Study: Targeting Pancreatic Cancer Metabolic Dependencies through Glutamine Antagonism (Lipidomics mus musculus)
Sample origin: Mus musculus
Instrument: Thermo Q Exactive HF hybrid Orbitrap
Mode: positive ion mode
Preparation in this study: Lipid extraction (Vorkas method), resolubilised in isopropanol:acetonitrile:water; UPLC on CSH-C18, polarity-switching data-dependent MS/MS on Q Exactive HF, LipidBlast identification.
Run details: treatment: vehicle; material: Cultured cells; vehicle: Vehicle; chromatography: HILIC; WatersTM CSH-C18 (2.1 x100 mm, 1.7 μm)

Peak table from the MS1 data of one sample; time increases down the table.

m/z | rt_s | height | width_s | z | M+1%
896.7101 | 951 | 3.6e4 | 5 | - | -
830.6010 | 951 | 2.5e4 | 5 | - | -
892.6764 | 951 | 2.2e4 | 9 | 1 | 65
372.1005 | 951 | 1.4e4 | 18 | - | -
844.6783 | 952 | 1.3e5 | 9 | 1 | 52
601.5169 | 952 | 7.2e4 | 4 | - | -
808.6234 | 952 | 4.6e4 | 19 | 1 | 56
596.5613 | 952 | 3.8e4 | 5 | - | -
576.9754 | 952 | 1.7e4 | 34 | - | -
880.1704 | 954 | 1.5e5 | 5 | 1 | 42
853.6554 | 954 | 1.3e5 | 5 | 1 | 51
895.6408 | 954 | 1.3e5 | 7 | 1 | 59
919.6852 | 954 | 7.1e4 | 5 | - | -
980.6183 | 954 | 6.8e4 | 7 | 1 | 57
1007.6377 | 954 | 6.5e4 | 7 | 1 | 66
866.6612 | 954 | 5.1e4 | 7 | 1 | 73
826.6905 | 954 | 4.7e4 | 4 | - | -
913.6678 | 954 | 4.7e4 | 5 | - | -
916.6432 | 954 | 4.2e4 | 5 | - | -
356.3350 | 954 | 1.9e4 | 139 | - | -
590.4264 | 954 | 1.4e4 | 22 | - | -
682.4874 | 954 | 1.4e4 | 43 | - | -
537.8790 | 955 | 4.5e4 | 18 | - | -
1065.5964 | 955 | 3.2e4 | 5 | - | -
593.9419 | 955 | 2.0e4 | 14 | - | -
613.5877 | 956 | 9.3e4 | 5 | 1 | 27
790.6688 | 956 | 3.8e4 | 9 | - | -
579.5347 | 958 | 1.8e5 | 8 | 1 | 38
1484.4284 | 958 | 1.6e5 | 4 | 1 | 96
1442.4012 | 958 | 1.4e5 | 5 | 1 | 114
1483.4270 | 958 | 9.8e4 | 5 | - | -
631.5670 | 958 | 7.9e4 | 5 | - | -
688.5093 | 958 | 7.6e4 | 5 | - | -
655.5983 | 958 | 6.4e4 | 6 | - | -
619.5063 | 958 | 5.6e4 | 6 | - | -
620.5096 | 958 | 4.0e4 | 5 | - | -
359.2401 | 958 | 1.7e4 | 93 | - | -
671.5586 | 959 | 1.8e5 | 11 | 1 | 50
661.5168 | 959 | 1.0e5 | 6 | - | -
730.5202 | 959 | 9.2e4 | 5 | - | -
